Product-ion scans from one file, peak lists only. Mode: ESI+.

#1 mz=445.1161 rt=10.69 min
177.2119	2
341.1868	12
358.6516	4
360.9713	2
372.9492	2
383.3871	2
387.6650	2
401.2988	3
410.2349	2
411.4591	5
426.4737	6
427.3170	18
429.0750	100
430.0200	2

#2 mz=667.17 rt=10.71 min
428.8316	20
568.7590	16
582.9956	14
605.1879	21
607.5904	14
610.9156	18
612.7245	16
621.6698	17
622.6993	18
623.4983	15
647.5640	23
648.4313	78
649.4852	100
650.4672	56

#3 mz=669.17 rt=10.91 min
542.8141	14
583.4982	10
584.8467	47
597.4728	9
601.0146	33
612.7330	20
622.7570	14
623.6943	13
624.6284	35
625.6610	29
649.7544	43
650.5793	74
651.4607	100
652.4202	41

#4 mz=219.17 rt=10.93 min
95.0943	4
107.1005	1
145.1423	11
147.1420	3
148.1508	2
161.1480	19
173.1739	3
174.2212	1
175.1098	3
183.1954	3
191.1779	2
201.2016	100
203.1815	33

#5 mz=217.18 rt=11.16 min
111.1022	12
127.1600	9
129.0838	57
134.0739	18
143.1407	32
147.1556	83
157.1420	28
159.0939	11
159.9792	13
171.2176	8
173.2142	38
175.2213	17
189.1926	14
199.1276	100

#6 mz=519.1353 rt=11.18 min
281.0806	24
282.0961	28
283.1599	18
461.5554	6
473.3294	7
474.3420	7
475.3277	6
476.3664	11
477.3359	18
501.6923	18
502.5203	49
503.4033	100
504.2315	31
505.0202	18

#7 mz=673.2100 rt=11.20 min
542.6863	13
587.5049	16
589.0638	20
613.4391	23
614.4114	15
616.7426	21
626.8556	16
627.5880	21
628.5599	29
629.5071	32
653.6338	48
654.5050	76
655.4066	100
656.5325	60

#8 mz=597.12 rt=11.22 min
511.2805	8
513.3064	9
529.0005	6
535.4140	10
538.2714	6
539.4187	7
540.7167	6
551.4019	9
552.5460	16
553.3844	12
561.3654	6
578.4138	52
579.4054	100
580.4524	30

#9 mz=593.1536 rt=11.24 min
355.0780	91
356.1086	100
357.0134	27
372.2122	14
477.1702	11
505.2675	9
509.5203	10
526.4951	10
549.5880	19
550.4921	13
551.4058	15
576.4381	31
577.4338	53
578.4700	22

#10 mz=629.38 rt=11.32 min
515.3811	8
543.6750	8
544.6196	10
547.4264	8
567.4222	10
569.3276	9
570.4395	9
571.6965	9
583.5839	18
584.5348	11
585.4250	19
610.4894	47
611.4414	100
612.5622	51

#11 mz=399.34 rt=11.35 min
129.1234	46
146.9521	4
163.1929	3
199.2154	13
254.9836	100
259.2341	4
273.1772	38
287.3535	4
299.1417	36
301.3738	5
380.2162	9
381.3370	23
382.3873	7
383.2056	4

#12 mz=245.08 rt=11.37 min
121.1004	21
155.1034	6
161.1656	12
162.1091	19
183.0724	6
184.0999	6
185.1702	9
187.1725	11
198.2082	5
209.2412	12
217.2579	11
226.1644	43
227.1376	100
228.2119	6

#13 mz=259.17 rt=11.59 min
147.1678	13
161.1689	6
175.1482	100
176.1451	15
185.2146	19
189.2274	6
201.1870	9
203.2342	15
204.1996	6
215.0493	9
217.0755	7
223.1267	9
231.2839	10
244.1129	16

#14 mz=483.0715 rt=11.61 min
422.3815	8
423.5042	6
424.6711	6
436.3275	5
437.0607	5
438.1122	16
439.2818	16
440.2906	6
446.4819	5
447.4478	7
463.9064	5
464.5163	100
465.3811	84
466.3801	13

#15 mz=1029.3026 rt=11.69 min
543.2411	4
686.9963	5
705.2131	16
706.2170	5
849.3197	17
850.2235	4
867.2786	53
868.3593	15
909.2461	6
969.2607	100
970.3402	49
983.6678	4
1009.6794	8
1011.3912	18

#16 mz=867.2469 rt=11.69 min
781.8218	24
782.8821	23
807.3846	34
808.4719	18
819.6106	28
820.8683	23
821.7550	29
822.8645	24
823.9545	17
837.6931	16
847.6373	83
848.6454	100
849.6831	98
850.7255	54

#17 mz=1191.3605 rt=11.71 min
705.2349	7
849.3496	8
867.2749	25
868.3969	5
1011.3209	16
1012.3702	5
1029.3042	51
1030.4203	12
1071.3475	9
1130.7174	6
1131.3816	100
1132.3749	35
1171.8772	6
1173.2111	10

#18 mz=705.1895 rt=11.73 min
517.7798	34
543.3176	43
544.2695	63
561.3065	49
587.7769	33
603.3998	36
645.1655	96
658.1552	34
659.1119	32
660.0654	46
685.7721	97
686.6472	48
687.5134	100
688.5267	98

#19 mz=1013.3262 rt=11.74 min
509.2890	37
527.3167	25
671.2650	42
672.3014	14
689.3360	65
690.3427	20
791.3586	11
833.3489	54
834.3014	23
851.3112	83
852.3179	40
893.3495	11
953.3770	100
954.3521	50

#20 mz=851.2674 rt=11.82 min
347.2627	19
365.2817	7
467.2310	7
509.1999	48
527.2369	61
629.2871	9
671.2681	61
689.1945	98
690.3231	7
731.2780	11
791.2942	100
792.2991	9
831.9723	7
833.2445	13

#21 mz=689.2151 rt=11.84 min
347.2077	37
348.2486	3
365.1785	29
467.2964	7
509.2872	79
510.3768	12
527.2423	100
528.2196	14
569.1403	6
629.2302	64
630.2382	15
669.4718	3
670.4225	4
671.3170	12

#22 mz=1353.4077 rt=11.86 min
849.3781	4
867.2850	9
1011.3131	7
1029.2761	23
1030.3341	4
1131.3313	5
1173.3136	19
1174.2991	4
1191.3768	42
1192.3905	7
1233.3994	11
1293.3276	100
1294.3877	16
1335.3140	4

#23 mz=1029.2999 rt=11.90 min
688.3105	13
850.3025	17
867.6361	15
868.3375	36
869.4167	22
970.3250	100
971.3108	41
972.3846	19
984.0634	12
985.1412	14
987.6085	14
1011.9020	30
1012.7446	38
1013.7543	42

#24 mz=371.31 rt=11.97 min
111.1183	5
129.0166	17
147.0793	16
240.0358	3
241.1021	9
259.2212	23
282.2579	1
328.2517	3
352.1971	3
353.1846	10
355.0486	100
356.1504	2

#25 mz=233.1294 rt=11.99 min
121.1267	20
133.0769	11
157.1722	12
161.0231	47
162.1967	40
171.1526	100
176.2134	56
187.2227	24
189.2315	14
190.1746	23
197.1822	27
204.2615	21
205.2515	11
216.2092	16

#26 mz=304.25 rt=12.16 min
107.0394	11
149.1891	10
163.1586	11
169.1742	15
176.9269	9
191.1621	12
199.1235	18
257.2517	18
259.3224	11
269.2844	10
275.3266	11
285.2623	100
286.2808	32
287.1258	79

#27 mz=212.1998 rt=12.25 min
107.1115	4
149.1327	2
151.1361	1
165.1937	1
175.2260	31
193.1593	100
195.2276	21

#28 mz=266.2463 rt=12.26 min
81.1096	3
85.1112	3
109.1291	4
135.1300	14
137.1535	4
149.1679	26
161.1601	8
165.2020	1
175.1385	19
193.2300	2
229.2401	2
231.2795	100
247.2637	3
249.2388	17

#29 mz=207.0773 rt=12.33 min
105.0877	17
122.1088	100
131.1021	11
146.0195	1
149.1908	4
151.1922	3
161.1074	2
165.1855	2
188.2312	2
189.1723	19
190.1190	2

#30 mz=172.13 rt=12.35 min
93.1256	2
137.1514	100
153.1037	4
155.1259	77

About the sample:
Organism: Bacillus
Instrument: LTQ FT
Study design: Bacterial colonies of many Bacillus and Pseudomonas strains were analysed by nanoDESI MS/MS to build a molecular network of their metabolites. The design compares strains across two genera without treatments.
Run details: material: bacterial colony; method: nanoDESI LTQ FT
Project: MS/MS networking guided analysis of molecule and gene cluster families - Figure 1
MassIVE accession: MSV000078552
